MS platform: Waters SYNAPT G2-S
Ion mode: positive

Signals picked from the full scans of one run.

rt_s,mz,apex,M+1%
1015,279.089,3.5e2,-
1016,577.303,2.5e2,-
1016,100.956,2.6e2,-
1016,125.985,2.5e2,-
1016,103.955,2.5e2,-
1017,126.970,2.5e2,-
1017,133.062,2.2e2,-
1017,315.192,2.2e2,-
1017,437.473,2.3e2,-
1018,100.956,3.0e2,-
1018,136.060,2.4e2,-
1019,115.957,3.2e2,-
1019,411.016,2.2e2,-
1020,99.512,2.6e2,-
1021,141.958,2.4e2,-
1021,126.969,2.3e2,-
1021,104.008,2.2e2,-
1021,133.063,2.3e2,-
1022,100.956,2.6e2,-
1022,170.095,2.3e2,-
1022,125.985,3.7e2,-
1022,133.929,3.2e2,-
1023,124.085,2.5e2,-
1023,135.925,2.8e2,-
1024,172.976,2.2e2,-
1024,125.985,2.8e2,-
1024,171.148,2.8e2,-
1025,97.968,3.4e2,-
1025,141.982,3.2e2,-
1027,577.299,3.5e2,-
1028,304.300,2.1e2,-
1028,133.928,2.7e2,-
1029,115.957,3.2e2,-
1029,103.955,2.3e2,-
1029,611.340,2.1e2,-
1029,133.062,2.1e2,-
1030,126.970,2.7e2,-
1030,577.301,2.3e2,-
1032,104.008,2.6e2,-
1033,304.293,2.3e2,-
1033,171.148,3.3e2,-
1033,115.957,2.6e2,-
1034,279.089,5.0e2,-
1034,327.073,2.1e2,-
1034,133.929,2.8e2,-
1035,126.970,3.0e2,-
1035,304.295,2.6e2,-
1036,125.985,3.1e2,-
1036,239.088,2.3e2,-
1037,217.102,2.2e2,-
1037,100.956,3.3e2,-
1037,126.971,3.5e2,-
1038,133.062,2.7e2,-
1038,135.925,2.4e2,-
1040,142.965,2.3e2,-
1043,333.330,4.4e2,-
1044,127.979,2.5e2,-
1045,577.297,2.9e2,-
1045,125.986,2.9e2,-
1045,100.956,2.6e2,-
1045,136.061,2.5e2,-
1045,269.097,2.2e2,-
1046,298.343,4.0e2,-
1046,124.085,2.1e2,-
1046,283.076,2.7e2,-
1047,279.090,3.9e2,-
1047,332.324,2.8e2,-
1047,126.970,2.7e2,-
1047,133.929,2.7e2,-
1048,577.303,3.4e2,28
1049,593.328,2.9e2,-
1049,141.982,2.5e2,-
1051,97.968,3.4e2,-
1051,357.166,3.0e2,-
1053,279.090,4.3e2,-
1053,577.300,3.6e2,-
1053,125.985,2.8e2,-
1053,137.986,4.6e2,-
1053,133.929,3.0e2,-
1054,818.346,4.1e2,65
1054,279.094,2.2e2,-
1055,133.063,2.3e2,-
1055,267.167,2.2e2,-
1055,593.326,3.7e2,56
1056,136.061,3.3e2,-
1056,312.323,2.9e2,-
1056,597.324,2.4e2,-
1056,333.332,2.3e2,-
1056,577.302,3.5e2,-
1056,211.107,2.7e2,-
1056,126.971,2.7e2,-
1057,115.956,2.3e2,-
1057,269.099,2.1e2,-
1058,818.336,2.8e2,-
1058,125.985,2.8e2,-
1058,98.984,4.1e2,-
1058,289.152,2.2e2,-
1058,99.512,2.4e2,-
1059,312.323,3.8e2,-
1059,249.181,2.2e2,-
1059,141.982,2.3e2,-
1059,249.184,2.6e2,-
1060,135.925,2.5e2,-
1061,100.956,2.5e2,-
1061,161.094,3.1e2,-
1061,171.147,2.9e2,-
1061,577.294,3.0e2,-
1062,133.929,2.2e2,-
1063,133.063,2.3e2,-
1064,367.363,4.5e2,-
1064,325.208,2.2e2,-
1064,235.167,4.3e2,-
1067,594.336,2.3e2,-
1067,275.106,3.9e2,-
1067,357.168,3.0e2,-
1067,179.082,4.1e2,-
1067,577.294,2.4e2,-
1067,133.928,2.4e2,-
1069,341.087,2.4e2,-
1069,212.234,2.5e2,-
1070,376.353,2.9e2,-
1070,594.331,2.6e2,-
1070,136.061,2.6e2,-
1070,99.511,2.1e2,-
1070,135.926,3.2e2,-
1070,171.148,2.4e2,-
1071,349.157,2.5e2,-
1071,357.167,2.2e2,-
1071,577.305,2.4e2,48
1071,163.074,3.3e2,-
1071,105.032,3.3e2,-
1072,133.929,2.4e2,-
1072,141.983,3.7e2,-
1072,133.062,2.7e2,-
1073,577.299,5.2e2,-
1073,365.131,4.3e2,-
1073,115.957,3.6e2,-
1073,126.970,2.9e2,-
1073,327.074,3.8e2,-
1074,357.164,2.5e2,-
1074,104.009,2.5e2,-
1074,341.091,2.8e2,-
1075,105.034,2.2e2,-
1075,133.929,2.9e2,-
1075,411.015,2.5e2,-
1076,341.088,2.1e2,-
1076,333.328,2.7e2,-
1077,333.332,2.9e2,-
1077,577.299,3.1e2,-
1078,163.074,2.3e2,-
1078,100.956,3.4e2,-
1080,133.930,2.9e2,-
1080,194.114,2.7e2,-
1081,279.089,3.4e2,-
1081,171.147,3.4e2,-
1081,297.214,2.9e2,-
1081,125.984,2.3e2,-
1081,99.511,2.2e2,-
1082,104.008,2.2e2,-
1083,577.298,3.6e2,-
1083,279.093,3.1e2,-
1084,594.340,3.8e2,-
1084,100.956,3.7e2,-
1084,124.085,2.4e2,-
1084,133.928,2.2e2,-
1084,99.512,2.9e2,-
1084,312.323,2.2e2,-
1084,115.957,2.7e2,-
1085,113.964,2.8e2,-
1085,239.089,2.1e2,-
1086,113.962,3.4e2,-
1086,269.294,2.8e2,-
1086,357.166,2.5e2,-
1086,126.970,2.7e2,-
1087,615.309,2.4e2,-
1088,579.316,2.6e2,-
1089,257.188,3.0e2,-
1089,279.089,4.1e2,-
1089,135.926,3.4e2,-
1089,136.061,2.2e2,-
1089,113.963,3.8e2,-
1090,333.331,2.3e2,-
1090,170.095,2.2e2,-
1091,577.303,2.9e2,-
1091,171.148,3.0e2,-
1092,125.985,2.6e2,-
1094,133.928,2.9e2,-
1094,115.959,2.5e2,-
1094,457.283,3.3e2,-
1095,579.314,2.5e2,-
1095,133.928,2.6e2,-
1095,125.986,3.4e2,-
1095,327.074,3.3e2,-
1096,607.344,2.1e2,26
1096,104.008,2.1e2,-
1096,136.060,2.8e2,-
1096,115.959,2.2e2,-
1097,404.359,2.2e2,-
1098,621.326,2.4e2,-
1099,97.968,2.8e2,-
1100,357.166,3.3e2,-
1100,133.928,2.6e2,-
1100,125.986,2.4e2,-
1101,607.349,2.5e2,-
1101,594.345,2.3e2,-
1102,615.312,2.5e2,56
1104,241.269,3.6e2,-
1104,341.090,3.4e2,-
1104,240.232,2.8e2,-
1105,131.929,2.6e2,-
1105,97.968,2.9e2,-
1107,615.307,2.1e2,-
1108,579.316,3.2e2,-
1108,170.094,2.9e2,-
1108,149.022,2.2e2,-
1108,133.926,2.4e2,-
1108,124.086,2.2e2,-
1108,104.010,2.4e2,-
1108,126.970,2.7e2,-
1109,286.307,5.1e2,-
1109,269.096,2.4e2,-
1110,137.986,4.0e2,-
1110,325.208,4.5e2,-
1110,594.342,2.8e2,-
1110,141.982,2.5e2,-
1110,341.091,4.0e2,-
1111,135.926,2.2e2,-
1111,371.177,2.2e2,-
1112,349.159,4.5e2,-
1112,341.086,4.1e2,-
1112,355.220,2.6e2,-
1112,325.203,2.4e2,-
1112,595.330,2.3e2,-
1113,349.156,4.6e2,-
1113,355.222,2.8e2,-
1113,105.033,5.3e2,-
1113,124.086,2.2e2,-
1113,171.148,3.6e2,-
1113,615.310,2.7e2,-
1114,118.065,2.6e2,-
1114,99.512,2.5e2,-
1115,131.928,2.5e2,-
1115,126.971,2.4e2,-
1115,137.986,4.3e2,-
1115,355.224,2.3e2,-
1115,595.326,2.2e2,-
1116,105.033,5.0e2,14
1116,357.168,3.6e2,-
1116,327.074,2.7e2,-
1116,627.318,2.1e2,-
1117,402.351,3.9e2,-
1117,579.315,4.1e2,-
1117,113.963,3.3e2,-
1117,366.132,3.2e2,-
1118,357.165,4.2e2,-
1118,327.077,2.3e2,-
1118,341.089,4.9e2,-
1118,230.247,2.3e2,-
1118,402.354,2.8e2,-
1118,99.513,2.3e2,-
1120,341.314,2.2e2,-
1120,115.956,2.7e2,-
1120,137.986,4.5e2,-
1120,171.149,2.2e2,-
1121,577.299,2.4e2,-
1122,131.929,2.3e2,-
1122,99.512,2.7e2,-
1122,615.309,3.0e2,-
1122,235.168,2.2e2,-
1123,357.164,3.1e2,-
1123,621.327,2.5e2,-
1123,366.135,2.1e2,-
1123,523.253,3.4e2,-
1123,171.147,3.4e2,-
1123,579.309,3.1e2,-
1124,194.116,2.6e2,-
1124,283.260,2.4e2,-
1124,400.338,3.9e2,-
1124,97.968,2.5e2,-
1124,142.965,3.2e2,-
1125,595.331,2.4e2,-
1125,341.085,2.6e2,-
1126,124.086,2.5e2,-
1126,621.320,2.9e2,24
1126,137.986,3.4e2,-
1126,373.343,2.1e2,-
1127,400.339,2.9e2,-
1127,313.235,2.3e2,-
1127,428.367,5.1e2,42
1127,171.148,2.7e2,-
1127,100.956,3.3e2,-
1127,611.340,2.3e2,-
1127,595.307,2.2e2,-
1127,631.278,2.2e2,-
1127,283.260,2.3e2,-
1127,327.077,2.2e2,-
1128,133.928,3.3e2,-
1128,115.956,3.3e2,-
1128,357.167,2.6e2,-
1128,341.089,4.7e2,-
1128,627.313,2.8e2,-
1128,335.215,2.5e2,-
1129,615.309,2.9e2,-
1129,100.956,2.8e2,-
1129,125.985,2.7e2,-
1129,541.263,2.2e2,-
1129,269.096,2.3e2,-
1129,118.064,2.7e2,-
1130,171.148,3.0e2,-
1130,115.956,2.2e2,-
1131,366.134,2.6e2,-
1131,594.328,4.8e2,-
1131,428.370,3.7e2,-
1132,313.232,2.3e2,-
1133,171.148,3.6e2,-
1133,137.986,3.8e2,-
1134,217.104,2.1e2,-
1134,113.963,3.4e2,-
1134,595.332,2.7e2,-
1134,141.982,2.6e2,-
1135,149.058,2.6e2,-
1135,100.956,3.6e2,-
1135,335.212,2.5e2,-
1135,402.353,3.0e2,-
1135,541.266,2.2e2,-
1135,587.857,2.6e2,-
1135,313.233,2.3e2,-
1136,587.355,2.7e2,-
1136,141.959,2.4e2,-
1136,357.167,3.5e2,-
1136,621.325,2.7e2,-
1136,615.314,2.5e2,-
1137,135.925,2.4e2,-
1137,587.359,2.3e2,-
1137,349.155,2.1e2,-
1137,171.147,2.6e2,-
1137,565.842,2.8e2,-
1137,371.183,2.2e2,-
1138,565.348,3.7e2,111
1138,607.343,2.2e2,-
1139,543.832,4.3e2,45
1139,543.337,3.5e2,54
1139,579.315,4.6e2,-
1139,335.216,2.2e2,-
1139,428.362,4.1e2,-
1140,357.163,3.2e2,-
1140,171.147,2.6e2,-
1140,183.100,2.7e2,-
1140,124.086,2.6e2,-
1140,99.511,2.2e2,-
1140,627.314,2.7e2,-
1141,227.127,2.8e2,-
1141,543.838,2.4e2,-
1141,521.318,3.2e2,99
1141,523.253,3.2e2,-
1141,402.353,2.5e2,-
1141,136.060,2.1e2,-
1141,171.148,2.6e2,-
1141,416.368,2.6e2,-
1141,177.160,2.5e2,-
1142,341.091,3.5e2,-
1142,595.335,2.1e2,-
1142,304.297,2.8e2,-
1142,269.099,2.4e2,-
1142,284.328,3.4e2,-
1142,513.305,2.3e2,-
1143,499.303,3.0e2,-
1143,227.124,2.8e2,-
1143,126.970,2.6e2,-
1143,125.985,3.2e2,-
1143,653.393,2.8e2,-
1143,499.309,4.0e2,-
1143,171.148,3.0e2,-
1144,118.064,2.8e2,-
1144,421.228,2.5e2,-
1144,383.274,4.3e2,39
1144,499.806,3.0e2,-
1144,594.343,2.1e2,-
1144,199.072,2.7e2,-
1144,124.085,2.2e2,-
1145,177.163,2.4e2,-
1145,271.151,2.2e2,-
1145,235.165,2.1e2,-
1145,125.985,2.1e2,-
1145,579.318,3.8e2,-
1145,444.328,3.0e2,-
1145,279.092,2.6e2,-
1145,429.368,2.5e2,-
1147,595.325,3.0e2,-
1147,609.367,3.0e2,-
1147,99.512,2.5e2,-
1147,105.069,2.3e2,-
1147,627.315,3.5e2,-
1147,615.312,2.7e2,36
1147,611.337,2.6e2,-
1148,594.338,4.0e2,-
1148,579.313,4.7e2,-
1148,621.325,2.9e2,-
1148,327.074,2.4e2,-
1148,521.816,2.3e2,-
